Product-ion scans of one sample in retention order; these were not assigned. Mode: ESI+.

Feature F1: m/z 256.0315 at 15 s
#1 96.9352  41%
#2 119.9897  47%
#3 137.0685  41%
#4 155.9734  48%
#5 198.9387  83%
#6 210.9853  57%
#7 214.9162  100%
#8 216.9503  66%
#9 217.9467  96%
#10 218.0084  53%
#11 219.9931  49%
#12 221.9809  47%
#13 224.0283  51%
#14 228.0911  57%
#15 232.9246  85%
#16 235.0565  42%
#17 237.0150  52%
#18 241.0451  61%

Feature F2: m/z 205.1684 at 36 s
#1 117.0042  18%
#2 118.0634  42%
#3 130.0620  16%
#4 131.0730  13%
#5 132.0769  20%
#6 133.0854  13%
#7 143.0665  12%
#8 146.0603  39%
#9 146.0991  17%
#10 146.9253  13%
#11 147.0628  15%
#12 157.9994  15%
#13 158.0644  12%
#14 159.0920  15%
#15 171.0609  13%
#16 186.9594  21%
#17 188.0696  100%
#18 189.0747  18%

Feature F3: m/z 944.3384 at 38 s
#1 205.1028  80%
#2 315.1226  58%
#3 413.9133  32%
#4 458.3509  83%
#5 500.8545  47%
#6 542.8337  59%
#7 543.1536  20%
#8 564.7900  29%
#9 628.9518  49%
#10 631.9446  54%
#11 733.7794  58%
#12 748.7100  22%
#13 753.3506  88%
#14 753.7384  88%
#15 760.4674  75%
#16 802.3539  100%
#17 925.3748  41%
#18 938.9468  59%

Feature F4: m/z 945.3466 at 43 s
#1 146.0597  100%
#2 209.0793  46%
#3 381.7855  55%
#4 502.8898  62%
#5 514.8159  68%
#6 555.2477  48%
#7 607.5711  68%
#8 607.7428  55%
#9 627.4283  77%
#10 677.5926  61%
#11 767.8959  50%
#12 785.3411  93%
#13 808.7949  48%
#14 817.8177  84%
#15 853.3280  57%
#16 855.3287  75%
#17 856.4174  46%
#18 884.1234  54%

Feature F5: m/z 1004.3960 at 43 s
#1 443.4682  18%
#2 475.9778  27%
#3 634.2607  18%
#4 662.9625  20%
#5 732.0101  27%
#6 774.8099  32%
#7 832.8755  22%
#8 890.8402  27%
#9 929.4742  27%
#10 943.9932  100%
#11 944.9885  74%
#12 945.6812  22%
#13 946.1708  33%
#14 946.2259  27%
#15 949.1233  17%
#16 963.2630  31%
#17 987.4991  27%
#18 992.4076  23%

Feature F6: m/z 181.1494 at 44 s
#1 97.9729  10%
#2 98.0675  7%
#3 98.9384  24%
#4 137.0319  28%
#5 138.9861  22%
#6 141.9582  100%
#7 145.9276  20%
#8 159.9654  21%
#9 160.9888  19%
#10 165.0460  20%
#11 179.0377  20%
#12 179.1071  26%

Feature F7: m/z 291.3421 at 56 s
#1 116.9478  50%
#2 140.1075  43%
#3 144.1034  50%
#4 147.9926  42%
#5 160.1327  100%
#6 161.1457  70%
#7 170.9912  40%
#8 202.0900  61%
#9 233.2444  46%
#10 273.0967  38%
#11 273.2167  100%

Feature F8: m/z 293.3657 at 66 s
#1 95.0869  10%
#2 116.9642  16%
#3 140.1042  16%
#4 141.1093  7%
#5 147.0298  11%
#6 160.1323  100%
#7 161.1359  12%
#8 161.9741  7%
#9 162.9607  17%
#10 179.0660  18%
#11 187.8461  11%
#12 203.0317  8%
#13 205.0725  14%
#14 246.0715  10%
#15 251.1447  13%
#16 269.1043  8%
#17 273.2077  12%
#18 274.2173  10%

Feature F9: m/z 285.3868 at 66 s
#1 118.0902  60%
#2 205.0982  82%
#3 232.1500  70%
#4 233.0817  100%
#5 244.0344  32%
#6 244.9367  66%
#7 247.2403  72%
#8 248.2488  84%
#9 249.0050  54%
#10 265.2631  100%
#11 267.1136  94%
#12 283.1828  80%
#13 283.2263  18%
#14 283.2698  86%

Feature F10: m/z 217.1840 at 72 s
#1 102.9640  100%
#2 135.0768  67%
#3 155.0277  91%
#4 176.9262  100%
#5 198.0609  28%
#6 200.0964  65%
#7 215.0122  37%

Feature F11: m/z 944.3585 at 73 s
#1 251.0625  87%
#2 336.8047  91%
#3 492.9677  65%
#4 723.4225  100%
#5 785.4538  67%
#6 801.4222  56%
#7 833.3873  71%
#8 872.6598  33%
#9 887.1030  35%
#10 888.3183  58%
#11 890.7515  24%
#12 908.5910  29%
#13 935.0154  35%

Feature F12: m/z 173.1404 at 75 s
#1 131.0100  45%
#2 132.0094  50%
#3 132.9622  95%
#4 146.1167  80%
#5 146.9645  100%
#6 147.0417  53%
#7 154.9683  88%
#8 171.1305  42%

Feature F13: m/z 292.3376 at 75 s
#1 82.0349  19%
#2 102.0916  21%
#3 122.9900  24%
#4 139.0603  23%
#5 140.1065  18%
#6 142.0658  19%
#7 159.1125  30%
#8 159.8865  15%
#9 160.0903  5%
#10 160.1317  100%
#11 193.8993  22%
#12 196.9340  21%
#13 206.0367  18%
#14 273.2141  45%
#15 274.2171  12%
#16 277.0052  19%

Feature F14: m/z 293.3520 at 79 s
#1 88.0191  16%
#2 94.9803  32%
#3 97.0705  42%
#4 140.1136  33%
#5 140.9345  16%
#6 160.1362  100%
#7 181.0873  31%
#8 184.8068  42%
#9 186.9146  30%
#10 199.0564  27%
#11 205.0212  31%
#12 234.1096  37%
#13 235.0452  22%
#14 252.9834  46%
#15 261.1536  27%
#16 273.7233  17%
#17 274.9394  11%
#18 291.2253  27%

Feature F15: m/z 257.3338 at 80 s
#1 110.0562  91%
#2 118.0493  100%
#3 140.9961  25%
#4 213.9315  67%
#5 219.0403  77%
#6 220.9765  56%
#7 237.2226  42%
#8 240.2048  65%

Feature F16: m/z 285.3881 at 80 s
#1 99.1162  67%
#2 107.0852  68%
#3 151.1480  53%
#4 164.8920  65%
#5 178.1647  67%
#6 181.1572  78%
#7 183.9532  80%
#8 223.0935  73%
#9 224.9400  73%
#10 226.9559  48%
#11 229.2248  72%
#12 233.0790  73%
#13 239.1266  73%
#14 241.0783  52%
#15 247.2407  60%
#16 265.2570  72%
#17 283.1664  65%
#18 283.2769  100%

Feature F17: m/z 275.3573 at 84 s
#1 109.0628  52%
#2 131.9504  100%
#3 131.9664  67%
#4 133.9718  37%
#5 162.9916  39%
#6 205.9944  45%
#7 273.0494  46%
#8 273.2138  29%

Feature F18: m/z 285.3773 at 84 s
#1 121.0998  69%
#2 126.1370  85%
#3 127.9469  75%
#4 139.9726  69%
#5 173.1568  52%
#6 173.9511  85%
#7 193.9939  90%
#8 210.9184  69%
#9 212.0034  83%
#10 214.9952  69%
#11 223.1708  67%
#12 240.2295  77%
#13 241.0135  73%
#14 247.2408  69%
#15 258.9528  87%
#16 265.2474  52%
#17 280.0178  38%
#18 283.1531  100%

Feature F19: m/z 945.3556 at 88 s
#1 565.9452  67%
#2 575.7148  44%
#3 581.2186  71%
#4 644.7650  12%
#5 651.3908  60%
#6 667.8464  77%
#7 775.9872  21%
#8 776.1978  100%
#9 811.2557  75%
#10 870.5352  48%
#11 930.5022  77%

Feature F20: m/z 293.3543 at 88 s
#1 99.0112  12%
#2 102.0938  22%
#3 119.0762  10%
#4 123.0409  20%
#5 139.0428  23%
#6 140.0526  13%
#7 140.1020  13%
#8 144.0438  11%
#9 160.1333  100%
#10 161.0601  11%
#11 161.1384  13%
#12 165.0530  10%
#13 205.0956  10%
#14 211.8933  13%
#15 232.1533  12%
#16 249.0725  14%
#17 261.1411  11%
#18 273.2204  14%

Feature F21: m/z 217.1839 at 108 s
#1 113.0548  85%
#2 124.0026  55%
#3 126.9873  72%
#4 140.9131  100%
#5 144.0769  79%
#6 154.9608  70%
#7 158.1150  79%
#8 160.9651  28%
#9 176.9326  87%
#10 176.9976  70%
#11 178.9354  100%
#12 181.0898  94%
#13 183.0996  100%
#14 191.0008  85%
#15 199.0759  81%
#16 215.0878  83%
#17 215.1201  83%

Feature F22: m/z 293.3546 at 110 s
#1 87.0602  15%
#2 139.0390  25%
#3 140.1087  17%
#4 142.1249  13%
#5 147.0440  13%
#6 155.0622  12%
#7 158.1174  16%
#8 160.1333  100%
#9 161.1368  24%
#10 165.0551  12%
#11 169.0413  12%
#12 181.0468  11%
#13 199.0729  15%
#14 223.0392  11%
#15 249.0673  12%
#16 273.0713  12%
#17 273.2113  12%
#18 291.0821  11%

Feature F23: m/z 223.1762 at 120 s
#1 131.0028  61%
#2 131.9336  66%
#3 141.9572  100%
#4 142.9752  50%
#5 152.9556  55%
#6 158.9088  65%
#7 167.0471  72%
#8 169.1471  46%
#9 177.0289  56%
#10 180.1267  55%
#11 180.9395  51%
#12 180.9664  46%
#13 181.0546  45%
#14 182.9525  51%
#15 182.9848  65%
#16 192.0136  49%
#17 195.1225  46%
#18 198.1331  62%

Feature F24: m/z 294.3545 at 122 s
#1 94.0645  52%
#2 124.1149  35%
#3 124.8875  46%
#4 136.9533  28%
#5 139.0389  36%
#6 147.0480  32%
#7 160.0741  42%
#8 160.1315  100%
#9 161.1332  37%
#10 204.9200  37%
#11 227.1398  44%
#12 227.8751  26%
#13 247.0508  40%
#14 253.0859  37%
#15 265.0182  29%
#16 274.2146  28%
#17 277.1126  33%
#18 292.0815  39%

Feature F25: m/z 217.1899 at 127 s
#1 126.9720  74%
#2 133.9210  51%
#3 146.1264  56%
#4 150.0125  89%
#5 155.0848  33%
#6 174.9888  100%
#7 177.0214  48%
#8 180.0497  84%
#9 199.9160  69%
#10 210.0255  82%

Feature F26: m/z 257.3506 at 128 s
#1 103.0775  100%
#2 117.0893  40%
#3 156.1323  31%
#4 183.1036  39%
#5 187.1701  36%
#6 195.1229  16%
#7 199.0251  12%
#8 200.9273  46%
#9 220.2042  32%
#10 223.1342  30%
#11 231.9250  52%
#12 235.9453  39%
#13 236.9428  28%
#14 238.0129  25%

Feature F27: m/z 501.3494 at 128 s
#1 109.1294  44%
#2 143.0329  52%
#3 199.0701  74%
#4 241.1360  100%
#5 260.0991  57%
#6 277.7898  57%
#7 292.8529  57%
#8 352.0316  66%
#9 385.4255  74%
#10 400.0269  64%
#11 409.4542  67%
#12 411.9543  71%
#13 418.8528  56%
#14 437.0251  52%
#15 441.2951  62%
#16 478.0886  64%
#17 499.1249  57%
#18 499.6541  52%

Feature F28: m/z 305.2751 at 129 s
#1 122.0433  29%
#2 137.0594  100%
#3 138.0675  26%
#4 140.9830  31%
#5 148.9640  34%
#6 185.0231  31%
#7 223.0510  34%
#8 224.9779  29%
#9 235.0324  30%
#10 244.0648  37%
#11 245.0045  31%
#12 251.2385  29%
#13 258.9835  24%
#14 259.0636  34%
#15 260.0702  32%
#16 266.8883  36%
#17 287.1264  29%
#18 289.0481  24%

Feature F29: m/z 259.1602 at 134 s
#1 121.0981  29%
#2 153.0527  26%
#3 201.1142  25%
#4 227.2226  40%
#5 240.0843  22%
#6 257.2479  100%

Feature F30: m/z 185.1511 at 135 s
#1 100.9298  24%
#2 112.9543  23%
#3 113.9674  26%
#4 123.0438  24%
#5 127.0376  21%
#6 128.9510  26%
#7 138.9673  27%
#8 139.0401  28%
#9 141.9595  100%
#10 145.0155  26%
#11 146.9364  26%
#12 153.0525  55%
#13 154.9641  27%
#14 155.0359  22%
#15 155.0607  25%
#16 159.9703  22%
#17 164.9410  25%
#18 174.0669  24%

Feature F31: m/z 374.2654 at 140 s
#1 109.1028  70%
#2 112.9880  91%
#3 185.0833  83%
#4 196.9122  50%
#5 229.2880  20%
#6 255.8844  100%
#7 281.0837  57%
#8 310.9443  89%
#9 330.0393  17%

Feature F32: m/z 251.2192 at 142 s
#1 164.8921  62%
#2 175.9935  88%
#3 176.9477  64%
#4 176.9953  80%
#5 189.0481  98%
#6 191.0643  47%
#7 192.0475  83%
#8 206.0539  68%
#9 208.1012  53%
#10 209.9539  83%
#11 210.9440  70%
#12 213.1171  100%
#13 217.1592  58%
#14 219.1165  50%
#15 225.1515  45%
#16 229.0768  91%
#17 230.0717  15%

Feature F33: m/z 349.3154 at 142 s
#1 114.1286  57%
#2 153.0525  57%
#3 185.0819  100%
#4 197.0934  42%
#5 211.0712  42%
#6 212.0743  68%
#7 215.0998  66%
#8 217.9693  47%
#9 227.0724  59%
#10 229.1159  72%
#11 232.9843  43%
#12 267.7086  63%
#13 282.7504  43%
#14 302.8983  61%
#15 308.2444  62%
#16 309.2723  52%
#17 315.0908  73%
#18 332.0699  68%

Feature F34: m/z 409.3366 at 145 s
#1 129.1384  83%
#2 140.0718  65%
#3 152.9640  52%
#4 208.0095  73%
#5 236.0438  64%
#6 259.0578  56%
#7 266.8955  73%
#8 279.1619  59%
#9 294.1661  52%
#10 296.0050  52%
#11 323.2207  59%
#12 325.2594  79%
#13 331.2475  75%
#14 332.7485  100%
#15 349.0038  64%
#16 351.2340  65%
#17 366.8768  57%
#18 400.6888  52%

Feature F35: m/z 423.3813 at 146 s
#1 205.0841  59%
#2 219.0872  61%
#3 229.0648  77%
#4 258.1395  9%
#5 309.0486  83%
#6 310.1024  59%
#7 312.7571  80%
#8 337.1841  53%
#9 338.2190  55%
#10 339.1894  20%
#11 357.2185  36%
#12 363.0109  58%
#13 373.0079  73%
#14 375.2132  52%
#15 400.9358  31%
#16 406.0840  63%
#17 407.4967  8%
#18 412.4644  100%

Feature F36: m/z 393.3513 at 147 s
#1 112.9182  66%
#2 264.9298  63%
#3 277.9831  71%
#4 281.0603  82%
#5 293.1229  61%
#6 300.1242  61%
#7 320.0058  57%
#8 327.9639  61%
#9 329.1794  61%
#10 330.1795  66%
#11 331.2586  66%
#12 346.1957  57%
#13 350.9956  73%
#14 352.9966  100%
#15 358.0956  57%
#16 371.1044  88%
#17 375.1402  73%
#18 376.3089  98%

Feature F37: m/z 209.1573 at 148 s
#1 109.0696  47%
#2 124.0257  45%
#3 132.9607  34%
#4 135.0799  24%
#5 145.9274  40%
#6 153.0907  36%
#7 155.1028  60%
#8 157.0667  33%
#9 165.0330  49%
#10 166.1186  52%
#11 167.9805  74%
#12 168.0992  47%
#13 169.0991  48%
#14 179.0585  58%
#15 191.0042  52%
#16 196.0336  59%
#17 207.0976  48%
#18 207.1411  100%

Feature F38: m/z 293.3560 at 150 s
#1 101.8895  62%
#2 110.9772  56%
#3 130.9676  39%
#4 134.1750  48%
#5 140.1049  51%
#6 142.1212  38%
#7 160.1294  86%
#8 161.1349  59%
#9 209.0184  78%
#10 212.0847  40%
#11 212.9781  59%
#12 230.8636  42%
#13 233.0456  57%
#14 250.0991  72%
#15 251.9592  51%
#16 266.0806  81%
#17 273.2123  100%
#18 276.2608  49%

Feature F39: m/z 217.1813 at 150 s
#1 112.8823  98%
#2 146.9943  47%
#3 158.9702  84%
#4 172.1035  90%
#5 176.0202  100%
#6 188.0594  92%
#7 199.9478  84%
#8 215.0916  82%
#9 215.1186  51%
#10 215.1966  43%

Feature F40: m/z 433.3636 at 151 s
#1 130.0378  62%
#2 138.0330  80%
#3 151.0384  66%
#4 174.0275  36%
#5 181.0611  56%
#6 189.1196  80%
#7 204.9191  66%
#8 223.1292  51%
#9 284.2050  52%
#10 311.0847  100%
#11 325.1558  52%
#12 349.1827  74%
#13 404.9426  56%
#14 409.1699  87%
#15 413.2412  52%
#16 426.7057  41%
#17 431.0904  64%
#18 431.1937  16%

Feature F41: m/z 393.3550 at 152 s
#1 85.8641  65%
#2 136.0623  67%
#3 149.0350  81%
#4 167.0328  96%
#5 213.1623  81%
#6 230.1446  75%
#7 239.0527  96%
#8 286.9286  75%
#9 294.1835  100%
#10 298.9569  73%
#11 299.0739  67%
#12 309.1819  71%
#13 311.0461  88%
#14 324.0158  100%
#15 329.1724  83%
#16 352.1898  94%
#17 375.1520  81%
#18 377.2052  71%

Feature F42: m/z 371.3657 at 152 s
#1 104.1169  63%
#2 177.0142  54%
#3 179.0639  83%
#4 181.0477  54%
#5 208.1389  65%
#6 209.0759  80%
#7 226.8600  51%
#8 229.9393  63%
#9 249.0805  65%
#10 283.1727  60%
#11 285.0173  100%
#12 327.2042  48%
#13 327.3626  83%
#14 331.9182  48%
#15 343.1114  69%
#16 351.1338  62%
#17 352.1002  72%
#18 369.1347  85%

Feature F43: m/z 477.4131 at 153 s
#1 184.9832  59%
#2 211.1265  21%
#3 256.9328  100%
#4 297.0985  84%
#5 324.8437  66%
#6 324.9011  14%
#7 344.1700  50%
#8 363.0455  54%
#9 380.9088  41%
#10 382.9270  73%
#11 391.3562  70%
#12 393.1099  48%
#13 431.0903  46%
#14 472.8361  36%
#15 475.1549  73%

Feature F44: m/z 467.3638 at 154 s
#1 106.0383  69%
#2 169.0474  91%
#3 175.0949  64%
#4 184.0913  82%
#5 192.0701  53%
#6 210.9359  73%
#7 225.0356  80%
#8 274.8604  85%
#9 313.0006  91%
#10 321.0392  89%
#11 345.8852  100%
#12 346.2072  80%
#13 348.9264  53%
#14 367.2015  58%
#15 378.2225  75%
#16 401.2833  71%
#17 405.9926  84%
#18 421.8246  69%

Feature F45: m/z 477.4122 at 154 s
#1 123.0438  74%
#2 156.1405  67%
#3 166.0879  87%
#4 185.0861  91%
#5 227.8592  76%
#6 301.9820  72%
#7 329.1473  69%
#8 342.8167  65%
#9 352.0182  83%
#10 373.8084  74%
#11 386.0056  67%
#12 393.0943  100%
#13 402.9791  69%
#14 407.0276  94%
#15 428.7265  96%
#16 431.0891  69%
#17 442.4641  83%
#18 447.7957  74%

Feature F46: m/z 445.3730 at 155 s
#1 133.1015  5%
#2 145.0995  4%
#3 163.0377  4%
#4 217.1202  5%
#5 247.1266  13%
#6 265.1424  100%
#7 266.1068  5%
#8 266.1481  13%

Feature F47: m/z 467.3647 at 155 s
#1 88.0294  100%
#2 119.0509  83%
#3 145.0516  76%
#4 151.0386  76%
#5 159.0883  69%
#6 187.0786  62%
#7 227.0911  60%
#8 231.0785  72%
#9 241.1217  55%
#10 281.1075  81%
#11 317.1686  88%
#12 356.2197  55%
#13 384.2057  69%
#14 393.1380  64%
#15 408.1085  66%
#16 411.1007  76%
#17 411.8110  62%
#18 465.2607  50%

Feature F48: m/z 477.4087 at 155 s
#1 226.1176  67%
#2 255.0166  66%
#3 288.0525  95%
#4 295.0719  41%
#5 300.1523  54%
#6 324.2347  59%
#7 327.1578  69%
#8 343.0417  100%
#9 365.2254  51%
#10 377.0163  69%
#11 391.2386  52%
#12 410.1894  46%
#13 430.9132  43%
#14 432.8485  52%
#15 445.1430  59%
#16 451.9024  89%
#17 454.9574  52%
#18 461.0981  64%

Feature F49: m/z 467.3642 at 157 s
#1 102.0545  100%
#2 147.0452  84%
#3 183.0105  78%
#4 240.0540  64%
#5 244.0817  82%
#6 251.1296  100%
#7 267.2151  78%
#8 277.1020  69%
#9 287.0539  67%
#10 293.1134  87%
#11 308.9342  73%
#12 317.0980  62%
#13 317.1476  64%
#14 353.1770  82%
#15 353.6932  78%
#16 423.0644  84%
#17 439.0558  82%
#18 465.1580  82%

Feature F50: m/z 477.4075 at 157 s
#1 137.0554  63%
#2 159.1511  62%
#3 220.0875  68%
#4 239.0777  87%
#5 240.9119  67%
#6 253.1391  70%
#7 266.0356  62%
#8 267.1630  70%
#9 298.0602  100%
#10 299.0848  68%
#11 329.1514  65%
#12 361.0887  98%
#13 371.1360  73%
#14 385.2246  70%
#15 386.9958  75%
#16 410.1574  80%
#17 419.8372  70%
#18 428.9661  62%

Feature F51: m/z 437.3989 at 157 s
#1 182.0884  49%
#2 206.0233  90%
#3 267.1598  81%
#4 277.1318  44%
#5 285.1321  43%
#6 295.0277  67%
#7 297.1162  48%
#8 316.8641  57%
#9 342.2427  78%
#10 347.1228  71%
#11 348.0985  60%
#12 351.1494  65%
#13 352.1457  48%
#14 369.6540  46%
#15 387.0937  49%
#16 396.0474  100%
#17 415.3035  49%
#18 434.1497  40%

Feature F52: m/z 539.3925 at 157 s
#1 118.0414  87%
#2 137.0624  62%
#3 151.0534  97%
#4 153.0186  67%
#5 181.0496  61%
#6 199.0573  62%
#7 325.0524  77%
#8 374.2476  74%
#9 422.9989  64%
#10 433.1097  72%
#11 448.2681  98%
#12 464.1790  69%
#13 497.2003  100%
#14 505.8900  66%
#15 514.1359  69%
#16 536.5554  97%
#17 537.2609  64%
#18 537.4777  72%

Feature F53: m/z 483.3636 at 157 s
#1 127.1095  75%
#2 137.0619  77%
#3 150.9849  70%
#4 192.1034  70%
#5 197.0885  74%
#6 209.0935  72%
#7 213.0511  70%
#8 271.1194  100%
#9 303.9670  79%
#10 315.1203  68%
#11 361.2778  98%
#12 373.0937  83%
#13 391.0815  89%
#14 423.1585  74%
#15 433.1594  74%
#16 451.1628  68%
#17 456.0916  85%
#18 481.2204  79%

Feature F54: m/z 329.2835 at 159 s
#1 91.0589  44%
#2 107.0490  100%
#3 146.0697  46%
#4 149.1034  45%
#5 175.0426  45%
#6 197.0803  46%
#7 226.8756  46%
#8 232.0509  71%
#9 233.0765  53%
#10 240.1066  45%
#11 253.0443  44%
#12 268.1300  57%
#13 268.2636  46%
#14 269.1084  54%
#15 286.2804  47%
#16 287.0204  54%
#17 311.0786  56%
#18 327.1907  50%

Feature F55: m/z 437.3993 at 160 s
#1 132.1137  81%
#2 145.8896  41%
#3 229.2197  100%
#4 286.0339  86%
#5 300.9638  92%
#6 326.0763  78%
#7 350.9078  68%
#8 367.0998  57%
#9 371.9423  68%
#10 392.1297  83%
#11 393.1351  37%
#12 401.1571  59%
#13 411.0897  54%
#14 420.0623  48%
#15 422.8770  65%
#16 433.1851  59%
#17 434.7976  57%
#18 435.2168  73%

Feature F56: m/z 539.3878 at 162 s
#1 140.9714  41%
#2 167.0749  42%
#3 177.0972  48%
#4 181.0513  53%
#5 239.0878  41%
#6 253.0165  44%
#7 297.1344  44%
#8 323.2157  56%
#9 340.0240  45%
#10 370.9648  43%
#11 399.2588  48%
#12 401.8434  62%
#13 409.2043  47%
#14 445.1322  49%
#15 480.4933  100%
#16 489.4940  51%
#17 498.4895  49%
#18 530.5223  50%

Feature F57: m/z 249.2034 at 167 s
#1 111.0433  53%
#2 123.0251  49%
#3 138.8514  53%
#4 141.0679  78%
#5 142.0775  100%
#6 145.0673  49%
#7 157.0832  77%
#8 159.0812  59%
#9 172.1183  45%
#10 186.8816  55%
#11 187.0724  54%
#12 202.0656  44%
#13 203.0710  51%
#14 207.1404  48%
#15 221.1178  48%
#16 232.0775  50%
#17 238.0900  54%
#18 247.0898  64%

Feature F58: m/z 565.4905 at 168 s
#1 176.0540  49%
#2 182.0553  44%
#3 208.9576  40%
#4 254.0352  41%
#5 295.0239  42%
#6 313.0218  33%
#7 350.1618  34%
#8 406.0013  31%
#9 448.2179  32%
#10 483.1609  47%
#11 516.3137  36%
#12 516.8835  34%
#13 530.8469  31%
#14 533.5277  41%
#15 535.0778  31%
#16 546.1816  35%
#17 563.1332  100%
#18 563.1934  48%

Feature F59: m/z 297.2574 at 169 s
#1 97.9685  33%
#2 103.0530  32%
#3 115.0696  30%
#4 145.0641  30%
#5 169.1581  34%
#6 182.1574  32%
#7 186.0614  36%
#8 195.0816  34%
#9 208.0640  30%
#10 211.0777  42%
#11 226.0363  28%
#12 239.0866  100%
#13 239.1294  30%
#14 249.0667  36%
#15 256.0732  36%
#16 267.0942  29%
#17 278.8931  32%
#18 295.1503  37%

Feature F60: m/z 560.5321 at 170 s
#1 138.1259  26%
#2 154.9041  29%
#3 179.0050  25%
#4 182.0561  24%
#5 182.9937  29%
#6 199.0622  30%
#7 204.0766  29%
#8 207.0321  27%
#9 224.9787  32%
#10 265.1565  28%
#11 314.0755  26%
#12 346.1263  25%
#13 347.9984  33%
#14 384.0737  35%
#15 499.2563  27%
#16 523.3369  26%
#17 543.3019  100%
#18 557.1921  27%

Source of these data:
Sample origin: Homo sapiens
Instrument: maXis
Study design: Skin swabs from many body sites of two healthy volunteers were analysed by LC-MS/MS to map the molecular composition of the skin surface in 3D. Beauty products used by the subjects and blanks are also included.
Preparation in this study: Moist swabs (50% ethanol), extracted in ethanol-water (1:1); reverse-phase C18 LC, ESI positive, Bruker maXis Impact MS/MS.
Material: skin swab
Extract: ethanol-water (1:1)
Clinical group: healthy
Method: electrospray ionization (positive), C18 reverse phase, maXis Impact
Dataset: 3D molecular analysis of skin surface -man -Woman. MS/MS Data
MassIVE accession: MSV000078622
